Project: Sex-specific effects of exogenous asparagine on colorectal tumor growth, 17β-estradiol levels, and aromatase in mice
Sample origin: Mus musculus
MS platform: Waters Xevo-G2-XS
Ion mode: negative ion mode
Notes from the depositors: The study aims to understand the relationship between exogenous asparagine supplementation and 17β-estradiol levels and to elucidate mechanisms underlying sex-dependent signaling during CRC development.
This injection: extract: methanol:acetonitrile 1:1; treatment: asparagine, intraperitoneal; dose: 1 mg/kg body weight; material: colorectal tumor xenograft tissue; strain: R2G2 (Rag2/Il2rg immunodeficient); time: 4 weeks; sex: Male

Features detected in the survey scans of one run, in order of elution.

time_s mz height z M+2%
151 577.097 1.2e3 - -
151 327.022 1.1e3 - -
151 497.287 1.1e3 - -
151 429.113 1.0e3 - -
151 435.087 9.7e2 - -
151 993.583 9.6e2 - -
151 190.034 9.6e2 - -
151 371.053 9.3e2 - -
151 185.044 8.3e2 - -
151 919.577 8.0e2 - -
151 169.990 6.1e3 - -
151 191.018 6.0e3 1 10
151 161.043 5.3e3 - -
151 531.089 5.0e3 1 -
151 775.162 4.9e3 1 -
151 791.133 2.3e3 1 -
151 547.066 2.3e3 - -
151 436.039 2.2e3 - -
151 997.244 2.0e3 1 -
151 992.590 1.9e3 1 -
151 555.111 1.8e3 - -
151 773.322 1.8e3 - -
151 571.080 1.7e3 - -
151 87.008 1.6e3 - -
151 941.549 1.4e3 - -
151 1034.607 1.3e3 1 -
151 1017.612 1.3e3 - -
151 996.627 1.3e3 - -
151 140.985 1.3e3 - -
151 1019.232 1.1e3 - -
151 403.134 1.0e3 - -
151 1057.749 9.8e2 - -
151 413.118 9.6e2 - -
151 968.049 9.1e2 - -
151 114.935 7.9e2 - -
151 339.045 7.5e2 - -
152 333.092 5.3e3 1 -
152 943.568 3.0e3 - -
152 967.575 2.9e3 - -
152 1013.220 2.8e3 1 -
152 182.044 2.5e3 - -
152 493.138 2.4e3 1 -
152 378.115 2.4e3 - -
152 585.099 2.1e3 - -
152 764.530 1.9e3 - -
152 956.554 1.6e3 1 -
152 969.054 1.6e3 2 -
152 569.122 1.5e3 - -
152 495.115 1.5e3 - -
152 955.544 1.4e3 2 -
152 1035.197 1.1e3 - -
152 999.615 1.0e3 - -
152 721.471 9.4e2 - -
152 377.072 9.0e2 - -
152 495.270 8.6e2 - -
152 94.029 8.1e2 - -
152 164.034 7.8e2 - -
152 385.074 7.6e2 - -
152 140.033 6.8e3 - -
152 754.177 6.0e3 1 -
152 432.159 2.3e3 - -
152 962.602 1.9e3 1 -
152 316.993 1.5e3 - -
152 917.550 1.4e3 - -
152 132.029 1.4e3 - -
152 1090.585 1.3e3 2 -
152 565.233 1.3e3 - -
152 847.019 9.5e2 - -
152 82.029 8.6e2 - -
152 727.337 6.3e3 1 -
152 545.087 3.5e3 - -
152 122.023 3.0e3 - -
152 561.060 2.2e3 - -
152 124.039 1.8e3 - -
152 567.074 1.5e3 - -
152 918.560 1.3e3 - -
152 805.125 1.1e3 - -
152 848.545 1.1e3 - -
152 563.055 9.1e2 - -
153 505.254 1.3e3 - -
153 732.516 1.3e3 1 -
153 541.229 1.1e3 - -
153 808.521 1.1e3 - -
153 1078.592 8.0e2 - -
153 567.242 7.8e2 - -
153 1036.598 2.5e3 1 -
153 673.481 2.0e3 - -
153 810.545 1.9e3 1 -
153 922.558 1.9e3 1 -
153 1013.610 1.7e3 - -
153 352.967 1.5e3 - -
153 915.533 1.4e3 - -
153 1062.614 9.8e2 - -
153 147.028 8.9e2 - -
153 1038.615 4.5e3 1 50
153 920.546 2.6e3 1 -
153 1039.611 2.5e3 1 47
153 725.324 2.2e3 1 -
153 1066.644 1.6e3 - -
153 336.992 1.6e3 - -
153 1064.624 1.6e3 1 -
153 354.962 1.1e3 - -
153 338.989 1.1e3 - -
153 1068.635 1.0e3 - -
153 924.579 9.6e2 1 -
153 800.502 9.6e2 - -
154 796.547 3.5e3 1 -
154 142.997 5.3e3 - -
154 896.541 4.7e3 1 -
154 792.529 4.1e3 1 -
154 898.556 2.9e3 1 30
154 822.565 2.5e3 - -
154 1140.613 1.2e3 1 62
154 924.568 1.0e3 1 -
154 894.526 5.7e3 1 -
154 161.007 2.8e3 - -
154 769.533 2.1e3 - -
154 134.893 1.8e3 - -
154 1138.597 1.4e3 1 -
154 196.984 8.5e2 - -
154 1172.248 8.1e2 - -
155 1114.611 1.2e3 - -
155 873.182 8.7e2 - -
155 1008.687 8.1e2 - -
155 790.535 8.0e2 - -
155 99.008 8.0e2 - -
155 983.182 8.0e2 - -
155 337.121 7.3e2 - -
155 1114.597 1.4e3 1 43
155 107.034 1.4e3 - -
155 737.117 1.1e3 - -
155 1035.181 8.0e2 - -
155 886.651 7.7e2 - -
155 825.514 7.3e2 - -
155 816.528 1.1e3 - -
155 684.112 9.1e2 - -
155 892.510 8.6e2 - -
156 870.525 6.4e3 1 28
156 130.887 2.0e3 - -
156 170.022 9.7e2 - -
156 780.575 8.0e2 - -
156 246.069 1.0e3 - -
156 819.547 9.6e2 - -
156 823.585 9.4e2 - -
156 752.537 9.0e2 - -
156 132.885 8.9e2 - -
156 455.240 8.3e2 - -
156 146.865 2.1e3 - -
156 128.890 2.1e3 - -
156 214.995 1.3e3 - -
156 336.998 1.3e3 - -
156 338.994 9.2e2 - -
156 487.303 9.1e2 - -
156 280.349 1.8e3 - -
156 208.984 1.6e3 - -
156 938.549 1.4e3 1 -
156 797.555 1.3e3 - -
156 936.537 1.0e3 1 -
156 771.536 9.7e2 - -
156 148.862 9.0e2 - -
157 144.868 2.2e3 - -
157 873.550 7.9e2 - -
157 914.549 2.7e3 1 29
157 912.537 1.8e3 1 -
157 850.666 1.2e3 - -
157 874.558 9.2e2 1 -
157 878.572 7.2e2 - -
157 226.010 1.8e3 - -
157 852.663 1.0e3 - -
157 910.514 9.6e2 - -
157 418.944 8.2e2 - -
158 846.524 1.4e3 - -
158 415.073 1.2e3 - -
158 848.543 1.4e3 - -
158 852.674 9.9e2 - -
158 724.525 8.3e2 - -
158 738.515 7.9e2 - -
158 443.082 1.5e3 1 37
158 851.200 1.5e3 1 46
158 715.168 1.2e3 - -
158 581.121 1.1e3 - -
158 886.529 1.0e3 - -
158 702.527 8.7e2 - -
158 671.466 7.6e2 - -
159 579.122 2.7e3 2 -
159 580.122 1.5e3 - -
159 715.157 1.2e3 2 -
159 849.659 2.4e3 - -
159 307.045 2.3e3 - -
159 133.014 1.9e3 - -
159 285.203 9.0e2 - -
159 365.004 7.6e2 - -
160 178.016 2.1e3 - -
160 389.121 1.8e3 - -
160 385.222 5.7e3 1 -
160 888.539 3.2e3 1 -
160 890.553 3.0e3 1 -
160 692.522 1.3e3 1 -
160 351.061 4.7e3 1 -
160 438.103 1.3e3 - -
161 745.547 8.0e2 - -
161 312.093 2.7e3 - -
161 261.131 8.1e2 - -
161 862.522 2.0e3 1 -
161 353.059 1.5e3 - -
161 266.088 5.1e3 - -
161 884.016 7.3e2 - -
162 1016.023 1.2e3 - -
162 864.538 9.8e2 1 -
162 284.267 8.2e2 - -
162 883.349 7.6e2 - -
162 236.090 7.0e3 - -
162 326.108 2.1e3 - -
162 569.161 1.0e3 - -
162 766.512 1.1e3 - -
162 910.676 8.8e2 - -
162 795.006 7.9e2 - -
162 874.997 7.5e2 - -
163 882.020 9.7e2 - -
163 1018.766 8.6e2 - -
163 491.365 8.1e2 - -
163 794.343 7.8e2 - -
163 1060.021 7.5e2 - -
163 850.668 1.7e3 - -
163 1185.737 1.5e3 1 -
163 528.335 1.2e3 - -
163 906.011 7.5e2 - -
163 1194.025 1.6e3 1 -
163 311.294 1.4e3 - -
163 1194.690 1.4e3 - -
163 492.364 9.0e2 - -
163 1139.024 8.3e2 - -
163 1025.021 7.9e2 - -
163 1026.522 7.3e2 2 -
164 248.974 4.2e3 - -
164 524.324 3.1e3 1 78
164 962.343 1.3e3 - -
164 661.325 1.1e3 - -
164 482.304 1.0e3 - -
164 819.002 8.4e2 - -
164 488.347 3.7e3 1 -
164 309.278 3.4e3 1 -
164 850.663 2.1e3 - -
164 834.678 1.1e3 - -
164 570.989 1.1e3 - -
164 785.661 1.0e3 - -
164 1076.019 8.1e2 - -
164 445.318 8.0e2 - -
164 982.675 2.1e3 - -
164 462.988 1.7e3 - -
164 623.995 1.5e3 - -
164 1187.751 1.4e3 1 52
164 1192.692 1.3e3 - -
164 306.057 1.2e3 - -
164 657.329 1.0e3 - -
164 852.665 9.8e2 - -
164 330.479 9.5e2 - -
164 426.987 8.6e2 - -
164 1116.764 8.3e2 - -
164 625.322 8.1e2 - -
164 728.002 8.1e2 - -
164 976.017 7.4e2 - -
164 1141.685 7.2e2 - -
165 800.670 1.7e3 - -
165 908.008 1.5e3 - -
165 928.346 1.5e3 - -
165 1014.016 1.4e3 - -
165 354.984 1.3e3 - -
165 1048.686 1.1e3 - -
165 979.679 1.1e3 - -
165 1196.681 8.7e2 - -
165 1001.002 7.6e2 - -
165 248.971 4.1e3 - -
165 979.349 3.6e3 - -
165 980.677 3.5e3 - -
165 837.001 2.2e3 - -
165 784.334 1.6e3 - -
165 1079.025 1.5e3 - -
165 303.231 1.4e3 - -
165 1196.017 1.2e3 - -
165 996.015 1.1e3 - -
165 727.412 1.1e3 - -
165 675.000 1.0e3 - -
165 1012.019 1.0e3 - -
165 911.335 9.9e2 - -
165 970.008 8.6e2 - -
165 551.991 8.5e2 - -
165 1017.010 8.2e2 - -
165 1036.338 8.1e2 - -
165 942.517 8.0e2 - -
165 877.332 8.0e2 - -
165 891.510 7.8e2 2 -
165 587.329 7.4e2 - -
165 695.330 3.9e3 - -
165 871.342 2.6e3 1 -
165 978.014 2.2e3 - -
165 1051.347 2.2e3 - -
165 851.665 2.0e3 - -
165 942.010 1.9e3 2 -
165 307.262 1.5e3 - -
165 356.981 1.5e3 - -
165 520.282 1.5e3 - -
165 642.994 1.4e3 - -
165 486.334 1.4e3 - -
165 518.276 1.4e3 - -
165 371.205 1.4e3 - -
165 522.306 1.3e3 - -
165 908.016 1.3e3 - -
165 767.331 1.2e3 - -
165 222.023 1.2e3 - -
165 873.011 1.1e3 - -
165 1048.017 1.1e3 - -
165 517.985 1.1e3 - -
165 382.483 9.5e2 - -
165 481.990 9.0e2 - -
165 995.017 8.9e2 - -
165 1193.021 7.5e2 3 -
165 836.339 7.4e2 - -
166 979.342 3.5e3 - -
166 925.678 2.4e3 1 89
166 840.000 2.3e3 - -
166 926.341 2.1e3 1 -
166 418.341 2.1e3 - -
166 1014.681 1.4e3 - -
166 1033.015 1.4e3 - -
166 984.007 1.3e3 - -
166 870.008 1.2e3 - -
166 923.678 1.2e3 - -
166 802.666 1.2e3 - -
166 643.657 1.1e3 - -
166 329.481 1.1e3 - -
166 1010.266 1.0e3 - -
166 1092.269 9.6e2 - -
166 1105.683 9.2e2 - -
166 482.299 9.0e2 - -
166 834.007 8.7e2 - -
166 568.993 7.8e2 - -
166 747.003 7.5e2 - -
166 819.670 7.4e2 - -
166 282.251 3.7e3 - -
166 839.333 2.3e3 - -
166 418.346 2.0e3 - -
166 658.664 1.8e3 - -
166 498.987 1.6e3 - -
166 502.309 1.6e3 - -
166 1195.348 1.5e3 - -
166 355.982 1.2e3 - -
166 890.008 9.3e2 2 -
166 837.665 9.0e2 - -
166 1160.022 8.8e2 - -
166 782.335 8.6e2 - -
166 984.670 8.4e2 - -
166 677.664 1.7e3 - -
166 997.015 1.6e3 1 98
166 963.674 1.6e3 - -
166 977.346 1.6e3 - -
166 1018.013 1.5e3 - -
166 661.327 1.4e3 - -
166 1025.517 1.4e3 - -
166 801.337 1.2e3 - -
166 910.671 1.2e3 - -
166 838.335 1.0e3 - -
166 604.329 9.5e2 - -
166 1089.769 7.8e2 - -
166 1059.703 7.4e2 - -
166 500.987 7.3e2 - -
167 693.999 3.7e3 1 103
167 873.340 3.4e3 1 -
167 693.334 2.7e3 - -
167 659.329 2.3e3 - -
167 416.329 2.2e3 - -
167 927.007 2.0e3 - -
167 731.334 1.6e3 - -
167 1079.512 1.4e3 - -
167 1192.024 1.3e3 - -
167 622.663 1.3e3 - -
167 766.666 1.3e3 - -
167 876.672 1.2e3 - -
167 695.661 1.0e3 - -
167 964.343 1.0e3 - -
167 924.343 1.0e3 - -
167 906.676 9.8e2 - -
167 929.666 9.4e2 - -
167 479.990 9.4e2 - -
167 1049.512 9.0e2 - -
167 960.342 8.8e2 - -
167 786.998 8.8e2 - -
167 588.659 8.3e2 - -
167 820.334 8.1e2 - -
167 849.757 8.0e2 - -
167 1055.342 8.0e2 - -
167 931.756 7.5e2 - -
167 1157.354 7.4e2 - -
167 981.342 3.1e3 - -
167 978.679 3.1e3 - -
167 180.060 2.7e3 - -
167 982.010 2.6e3 - -
167 676.997 2.2e3 - -
167 943.342 1.8e3 - -
167 676.330 1.8e3 - -
